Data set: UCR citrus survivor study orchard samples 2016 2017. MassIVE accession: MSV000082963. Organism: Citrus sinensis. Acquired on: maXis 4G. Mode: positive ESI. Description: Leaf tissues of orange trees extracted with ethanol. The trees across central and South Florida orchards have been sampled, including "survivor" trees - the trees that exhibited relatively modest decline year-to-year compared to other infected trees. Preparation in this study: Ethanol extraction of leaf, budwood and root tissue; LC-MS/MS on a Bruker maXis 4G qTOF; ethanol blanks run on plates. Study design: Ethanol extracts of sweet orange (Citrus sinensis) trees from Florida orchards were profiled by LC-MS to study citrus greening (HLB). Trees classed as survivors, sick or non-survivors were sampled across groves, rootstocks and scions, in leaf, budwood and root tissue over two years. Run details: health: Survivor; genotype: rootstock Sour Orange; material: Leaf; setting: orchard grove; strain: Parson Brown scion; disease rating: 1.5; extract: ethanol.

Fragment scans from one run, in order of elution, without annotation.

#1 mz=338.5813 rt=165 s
- > 60 %: 271.0591 318.0706
- 25–60 %: 161.0075 205.0257 205.0877 272.0605 327.0707
- 5–25 %: 81.0747 128.9866 143.1024 147.0529 166.0668 234.9922 337.0018

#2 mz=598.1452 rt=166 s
- > 60 %: 271.0615 337.0994
- 25–60 %: 327.0163 338.1092 345.0269 433.1080
- 5–25 %: 127.0428 129.0561 313.0612 331.9890 344.0952 564.1876 594.7466 595.1639

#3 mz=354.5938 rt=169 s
- > 60 %: 343.0849
- 25–60 %: 137.0614 153.0179 177.0533 201.0058 301.0712 303.0876 304.0888 325.0762 334.0805
- 5–25 %: 85.0305 98.9758 203.0163 237.0265

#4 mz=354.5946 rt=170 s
- > 60 %: 303.0839 343.0870
- 25–60 %: 325.0721 334.0783
- 5–25 %: 85.0285 153.0193 177.0556 185.0101 219.0159 237.0308 252.0515 301.0705 302.0692 346.0942

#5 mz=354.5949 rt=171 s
- > 60 %: 303.0911 343.0885
- 25–60 %: 153.0183 179.0340 219.0166 252.0449 325.0784 334.0808 335.0868
- 5–25 %: 210.0163 237.0261 273.0193 317.0872 326.0855

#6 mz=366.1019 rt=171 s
- > 60 %: 343.0862
- 25–60 %: 303.0867 325.0765 334.0816
- 5–25 %: 153.0176 161.0133 175.0381 177.0542 203.0231 207.0629 219.0175 237.0291 301.0700 304.0912

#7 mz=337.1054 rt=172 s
- > 60 %: 337.1072
- 5–25 %: 151.0431 169.0370 177.0539 189.0548 225.9783 235.0611 237.1137 251.0953 252.0418 325.0620
- ≤ 5 %: 90.9982 133.0629 203.0941

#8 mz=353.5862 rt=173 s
- > 60 %: 301.0721
- 25–60 %: 286.0510 302.0728
- 5–25 %: 119.0881 137.0541 153.0606 162.0154 286.0153 301.0322 324.0878 333.0686 334.0734 343.0785 349.0598

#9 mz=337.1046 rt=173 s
- > 60 %: 337.1044
- 5–25 %: 167.0641 301.0752 312.9275
- ≤ 5 %: 80.0547 91.0408 167.0312 177.0559 181.0376 221.0545 254.0814 296.9104 301.0357 321.9027

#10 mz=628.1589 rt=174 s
- > 60 %: 301.0669
- 25–60 %: 129.0569 154.1361 177.0518 207.0677 286.0465 287.2366 302.0757 305.2434 323.2531 341.2673 375.0352 393.0457 628.1618

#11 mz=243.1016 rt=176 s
- > 60 %: 189.0526 243.1048
- 5–25 %: 131.9713 155.0251 157.0514 175.0721 176.0456 185.0630 187.0308 187.0726 201.0578 202.2371 203.0678 219.0293

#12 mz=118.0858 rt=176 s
- > 60 %: 118.0850
- 5–25 %: 117.0683 118.0085
- ≤ 5 %: 116.9675

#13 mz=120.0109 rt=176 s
- > 60 %: 120.0102
- 25–60 %: 96.9957
- 5–25 %: 78.9826 97.9952 101.9919 109.0280 117.0438

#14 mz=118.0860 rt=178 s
- > 60 %: 118.0859
- 5–25 %: 105.5195

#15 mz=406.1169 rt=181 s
- > 60 %: 297.1000
- 5–25 %: 205.0650 231.0521 235.1064 251.1031 269.1076 279.0886 280.0953 298.1053 315.0765 315.1107 383.0988 384.1094 385.1114

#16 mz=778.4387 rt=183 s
- > 60 %: 778.4364
- 5–25 %: 183.0406 207.0676 258.0627 271.1423 323.0429 371.1266 428.8439 519.0526 527.1652 530.2236 555.0164 690.3668 775.2622

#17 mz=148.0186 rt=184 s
- > 60 %: 148.0179
- 5–25 %: 86.0210 86.9557 106.9866 121.9680 124.0148 125.0029 130.0057 132.0065
- ≤ 5 %: 78.9948

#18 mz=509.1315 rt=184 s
- > 60 %: 509.1327
- 25–60 %: 207.0641 281.0996 377.0564
- 5–25 %: 163.0405 299.0875 363.1035 419.0688 428.1266 428.6693 489.3145 491.1452 494.1729 507.1868

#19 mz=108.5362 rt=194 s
- > 60 %: 87.0039 96.0097
- 5–25 %: 77.9981 83.9316 86.0069 90.9470 95.0113 98.0117 99.0111 105.0164
- ≤ 5 %: 99.9456

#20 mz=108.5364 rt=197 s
- > 60 %: 87.0028 96.0091
- 25–60 %: 105.0157
- 5–25 %: 96.1130

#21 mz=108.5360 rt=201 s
- > 60 %: 96.0103
- 25–60 %: 86.9903 87.0052
- 5–25 %: 102.0285

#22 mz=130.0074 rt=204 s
- > 60 %: 84.0786 86.0195 101.1323 106.9912 116.9896 120.0196 122.0183
- 25–60 %: 106.9645

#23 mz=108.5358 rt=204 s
- > 60 %: 98.5126
- 5–25 %: 87.0063 95.0130 96.0081 106.4930

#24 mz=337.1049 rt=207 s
- > 60 %: 337.1042
- 5–25 %: 214.0206 253.0778 276.9135 278.0709 294.9215 295.9077 308.8969 312.9296 316.1113 317.0622 328.7079
- ≤ 5 %: 225.0665 264.8911

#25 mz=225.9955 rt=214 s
- > 60 %: 184.9695 214.0589
- 25–60 %: 84.9592 105.0344 156.9763 174.9811 175.0369 178.0633 182.9435 183.9891 186.9492 187.0658 213.0528 213.9498

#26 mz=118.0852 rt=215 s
- > 60 %: 118.0850
- 5–25 %: 115.5023

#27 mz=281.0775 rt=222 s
- > 60 %: 136.0979 177.0065 193.0610 261.9263 262.0983 269.9174 271.0782 271.1032 273.1153
- 25–60 %: 97.1059 107.0862 192.9570 203.0305 218.9010

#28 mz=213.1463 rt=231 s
- > 60 %: 213.1443
- 5–25 %: 84.9603 102.9686 142.9846 162.0084 167.0160 180.9666 190.0565 192.0590 195.1335
- ≤ 5 %: 143.9967 172.9676 173.9687 183.9706

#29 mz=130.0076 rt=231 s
- > 60 %: 120.0237 130.0090
- 25–60 %: 79.0008 86.0175 97.0071 102.0124 116.0009 124.9700 127.0102
- 5–25 %: 99.0038

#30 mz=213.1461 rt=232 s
- > 60 %: 213.1447
- 5–25 %: 84.9592 99.0773 115.0031 125.9897 136.0115 142.9853 143.9958 152.0300 152.9520 172.9642 186.0466 189.0577 208.0066

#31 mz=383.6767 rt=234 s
- > 60 %: 383.6772
- 5–25 %: 374.6707
- ≤ 5 %: 178.0709 207.0633 228.0614 298.1319 355.1828 360.6740 368.6666 369.6786 370.1954 375.1712 376.6852 377.6830

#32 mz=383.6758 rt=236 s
- > 60 %: 383.6763
- 5–25 %: 374.6670
- ≤ 5 %: 191.9596 199.0762 234.1270 240.1106 283.3469 313.1339 320.6586 335.0322 354.6712 360.6638 368.6574 375.1705

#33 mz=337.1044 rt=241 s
- > 60 %: 337.1036
- 5–25 %: 125.8640 170.9971 197.0083 260.9036 267.9138 287.0849 289.7696 294.9194 300.2398 312.9240 316.0586
- ≤ 5 %: 97.0642 305.9410

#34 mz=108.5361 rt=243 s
- > 60 %: 87.0038 97.0251
- 25–60 %: 96.0072 105.0049

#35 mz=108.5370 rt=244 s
- > 60 %: 87.0036 96.0094
- 25–60 %: 105.0157
- 5–25 %: 95.8929 95.9882 96.0357

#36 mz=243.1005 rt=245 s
- > 60 %: 189.0540 243.1040
- 25–60 %: 201.0515
- 5–25 %: 132.0544 145.0974 159.0438 160.0694 173.0605 175.0461 187.0437 189.0855 195.0537 200.0368 203.1703

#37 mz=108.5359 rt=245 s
- > 60 %: 87.0045 96.0088
- 25–60 %: 99.0059

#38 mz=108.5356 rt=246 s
- > 60 %: 98.5122
- 5–25 %: 87.0040 89.5121 96.0090 97.5132 98.3580 99.5107 106.5403

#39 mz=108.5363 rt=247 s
- > 60 %: 98.5117
- 5–25 %: 94.9911 97.5180 100.0258 105.0136 106.4948 106.5428

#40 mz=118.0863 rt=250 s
- > 60 %: 118.0864
- 5–25 %: 102.0155

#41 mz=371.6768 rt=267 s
- > 60 %: 371.6761
- 5–25 %: 305.1432 328.1487 340.6553 349.6624 350.1597
- ≤ 5 %: 204.0838 209.0602 214.0890 243.1125 245.0847 271.9018 316.9333 326.6626

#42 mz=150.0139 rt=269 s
- > 60 %: 150.0136
- 5–25 %: 118.0057 139.8609 146.0351
- ≤ 5 %: 131.9730

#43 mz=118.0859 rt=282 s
- > 60 %: 118.0860
- 5–25 %: 96.9926

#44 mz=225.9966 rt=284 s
- > 60 %: 202.9751
- 25–60 %: 133.0636 140.9936 142.9575 147.0447 162.0079 165.9366 175.0331 175.1440 186.0627 201.0958 207.9908 214.0589 218.9544

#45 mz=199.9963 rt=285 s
- > 60 %: 199.9942
- 25–60 %: 176.0158 176.9795
- 5–25 %: 106.9950 116.9772 126.1019 158.0050 175.0786 175.9708 176.0406 179.1103 185.0540 194.9641 197.0618

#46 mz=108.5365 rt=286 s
- > 60 %: 87.0062 96.0106
- 25–60 %: 97.0071 99.9458 105.0133

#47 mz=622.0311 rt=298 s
- > 60 %: 622.0256
- 5–25 %: 149.0127 246.9203 248.9814 331.9557 350.9226 360.8622 413.9752 436.8433 451.0489 485.7389 527.4262 562.1714 580.0320

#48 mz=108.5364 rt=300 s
- > 60 %: 77.9999 86.9706 87.0030 96.0100

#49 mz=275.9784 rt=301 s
- > 60 %: 234.9501 252.9626
- 25–60 %: 257.9720
- 5–25 %: 198.9232 198.9572 213.9160 216.9333 229.0389 230.9273 231.9330 245.9302 248.0066 248.9359 266.9351

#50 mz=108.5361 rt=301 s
- > 60 %: 98.5110
- 25–60 %: 106.5390
- 5–25 %: 86.9772 87.0037 106.6951

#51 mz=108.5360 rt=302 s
- > 60 %: 87.0041
- 25–60 %: 86.0051
- 5–25 %: 96.0122 99.0132

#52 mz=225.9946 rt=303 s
- > 60 %: 174.9825 184.9673
- 25–60 %: 128.0609 130.0811 156.9750 175.0445 185.0583 190.1233 191.0233 200.9453 201.9412 206.0963 214.1019 222.0636

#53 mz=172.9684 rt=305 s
- > 60 %: 150.0124
- 5–25 %: 84.9528 102.9714 130.0083 130.0354 133.0248 149.0183 150.0464 169.9515 170.0385 171.0780
- ≤ 5 %: 133.0039

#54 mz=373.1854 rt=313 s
- > 60 %: 187.0984 373.1890
- 25–60 %: 129.0548
- 5–25 %: 101.0597 111.0416 227.0517 227.1308 245.1430 278.9016 283.0437 303.0101 321.3860 345.0679 360.0901

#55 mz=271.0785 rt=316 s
- > 60 %: 256.2619
- 5–25 %: 123.0433 149.1299 175.9894 183.0243 233.0471 236.0406 241.0542 243.0509 246.0562 251.0459 252.0724 262.9026 267.0783

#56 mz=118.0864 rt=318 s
- > 60 %: 118.0868
- 5–25 %: 117.9494 118.0668 118.1221
- ≤ 5 %: 117.9778

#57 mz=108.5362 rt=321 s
- > 60 %: 98.5118
- 5–25 %: 87.0048 90.5904 97.5153 104.0357 105.5203

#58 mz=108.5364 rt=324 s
- > 60 %: 98.5117
- 5–25 %: 87.0041 96.0124
- ≤ 5 %: 99.2469 99.4409

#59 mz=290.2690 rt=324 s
- > 60 %: 290.2693
- 5–25 %: 88.0763 175.0235 191.0069 193.9498 200.0461 232.9347 241.9531 242.2447 257.0857 261.8339 266.0721 275.0275 275.0745

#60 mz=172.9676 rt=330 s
- > 60 %: 150.0130
- 5–25 %: 84.9617 104.0127 121.9971 130.0382 132.0063 148.0172 149.0254 149.9852 150.9463 157.9868 167.9494 167.9846 170.0465

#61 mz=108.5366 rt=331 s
- > 60 %: 98.5117
- 5–25 %: 87.0039 96.0089 97.5097

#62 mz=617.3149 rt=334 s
- > 60 %: 617.3119
- 25–60 %: 169.0803 187.1026 245.1388 373.1873
- 5–25 %: 129.0524 227.1313 242.9235 392.8654 431.2289 482.8135 496.8044 507.0113 524.1013

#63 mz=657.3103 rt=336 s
- > 60 %: 657.3093
- 25–60 %: 413.1808
- 5–25 %: 257.2256 337.1035 453.2067 472.1064 478.7954 481.4025 550.9676 555.6529 570.4996 590.8846 592.8568 652.0417

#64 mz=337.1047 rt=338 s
- > 60 %: 337.1007
- 5–25 %: 111.0405 198.1422 256.1457 270.8737 288.9088 294.9144 302.9511 304.8924 314.0226 314.9372 317.1242 326.8832 328.8858

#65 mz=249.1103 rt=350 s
- > 60 %: 249.1095
- 5–25 %: 137.0188 140.9150 167.0196 172.9445 188.9082 192.0990 202.9830 207.0113 222.9774 230.8888 238.0948 242.9095
- ≤ 5 %: 162.9673

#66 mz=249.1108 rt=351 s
- > 60 %: 249.1108
- 5–25 %: 79.0523 110.9561 147.0291 153.1299 207.1279 217.0021 220.9164 221.9275 228.9491 237.0826 239.9807 243.9191 244.1025

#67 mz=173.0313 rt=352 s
- > 60 %: 150.0152
- 5–25 %: 83.0862 122.0144 131.9324 149.0178 156.9807 161.0953 163.0822

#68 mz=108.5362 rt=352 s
- > 60 %: 98.5120
- 5–25 %: 87.0086 96.0114 104.5142

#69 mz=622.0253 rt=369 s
- > 60 %: 622.0298
- 5–25 %: 288.9112 303.8510 349.9718 366.8677 386.8375 428.8533 445.0273 449.9947 481.8581 498.3109 539.9781 540.7908 558.0211

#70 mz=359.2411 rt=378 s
- > 60 %: 359.2385
- 5–25 %: 102.0683 135.1273 163.0701 226.8001 238.0699 258.8993 271.9173 280.9256 303.1866 305.8809 308.9098 336.8883 353.8949

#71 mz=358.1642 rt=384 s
- > 60 %: 358.1681
- 5–25 %: 217.0384 228.0491 231.0490 288.9171 293.8806 308.9086 311.8998 333.0178 338.9017 342.8678 344.8719 345.9449 353.0652

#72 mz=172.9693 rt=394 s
- > 60 %: 150.0117
- 5–25 %: 84.9636 104.0153 117.9607 125.9936 130.9639 131.9286 132.0043 139.0191 161.0334 163.9586 171.0389
- ≤ 5 %: 162.0061

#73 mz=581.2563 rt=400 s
- > 60 %: 581.2577
- 5–25 %: 337.1030 395.1740 422.8928 529.4464
- ≤ 5 %: 209.0427 227.1307 318.3789 402.8287 450.8566 472.1378 517.8244 519.0444 578.3049

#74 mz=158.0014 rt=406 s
- > 60 %: 125.0023
- 25–60 %: 90.9765 106.9905 133.9776 142.9849 158.0024
- 5–25 %: 84.9582 115.9691 128.9470 141.9567 142.9552 145.9797 152.9935 153.9581

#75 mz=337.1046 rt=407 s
- > 60 %: 337.1043
- 5–25 %: 186.9746 204.9228 224.9150 259.1313 281.9247 300.9050 309.0679 309.1027 309.8970 314.9333 317.0197 331.0485 333.0674

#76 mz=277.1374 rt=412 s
- > 60 %: 277.1375
- 25–60 %: 156.0364
- 5–25 %: 130.9983 149.0137 231.9325 234.9542 252.9593
- ≤ 5 %: 169.9314 172.9168 191.0281 212.9644 227.0211 229.9913 250.9427

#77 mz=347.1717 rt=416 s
- > 60 %: 347.1766
- 5–25 %: 123.0815 156.0379 162.0347 164.1756 176.0389 237.0586 245.0785 261.0434 281.9059 297.0425 317.8847 338.8877 345.2366

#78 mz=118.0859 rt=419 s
- > 60 %: 118.0863
- 5–25 %: 76.9270

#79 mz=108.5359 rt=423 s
- > 60 %: 98.5137
- 5–25 %: 87.0052 91.5203 94.7123 96.0095 96.5077 106.5315
- ≤ 5 %: 98.0137

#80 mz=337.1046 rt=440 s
- > 60 %: 337.1046
- 5–25 %: 163.0038 165.0496 236.9555 243.8649 244.2233 245.9658 270.2002 279.1976 281.0646 290.8944 291.9048 305.8825 312.9047

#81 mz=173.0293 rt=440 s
- > 60 %: 150.0127
- 5–25 %: 105.0135 130.0612 132.0037 147.9382 149.0225 161.0348 167.9901

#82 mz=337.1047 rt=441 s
- > 60 %: 337.1059
- 5–25 %: 148.1083 183.1370 200.0973 226.0254 253.0285 294.9143 295.8898 305.8990 316.9256 318.9026 328.9257 333.8995 335.2955

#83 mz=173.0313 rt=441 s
- > 60 %: 150.0148
- 5–25 %: 112.9722 115.0539 125.9825 132.0019 133.9279 148.0474 148.9736 149.9396 151.0198 155.9714 173.0290

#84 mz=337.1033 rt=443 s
- > 60 %: 337.1018
- 5–25 %: 153.0529 204.9028 242.9213 249.8997 269.9276 290.8980 292.8941 296.9262 310.9127 313.8521 314.9202 323.9073 335.2299

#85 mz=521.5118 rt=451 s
- > 60 %: 184.0717
- 25–60 %: 356.8757 391.7355 428.8395 435.8262 444.9692 451.5055 455.9256 479.8647 498.4640 500.4802 502.2822 505.3438 507.5204

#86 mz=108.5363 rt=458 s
- > 60 %: 86.9990 88.0090 95.0333 96.0093 97.0285 98.0143

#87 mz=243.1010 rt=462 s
- > 60 %: 243.0985
- 25–60 %: 131.0476 175.0372 189.0564 216.9309
- 5–25 %: 85.0995 134.0688 162.9935 173.0593 177.0497 187.0367 215.0632 217.1243 221.0552

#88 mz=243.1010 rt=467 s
- > 60 %: 136.9307 172.9523 189.0554
- 25–60 %: 113.1344 154.9426 159.0401 190.9599 195.9663 213.9792
- 5–25 %: 118.9208 173.0589 175.0385 210.9307 239.7948

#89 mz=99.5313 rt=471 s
- > 60 %: 97.0139
- 25–60 %: 91.9509 96.0096
- 5–25 %: 87.0044

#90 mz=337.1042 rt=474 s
- > 60 %: 337.1037
- 5–25 %: 97.9918 98.9827 160.0967 214.9283 216.8806 242.9190 266.9442 281.9322 288.8976 312.9585 313.7887 324.0162 330.9182

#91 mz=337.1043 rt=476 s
- > 60 %: 337.1048
- 5–25 %: 229.0816 255.9713 267.9608 281.8769 286.8977 299.1624 300.9141 305.9012 308.9081 312.9290 314.9249 315.1489 335.1770
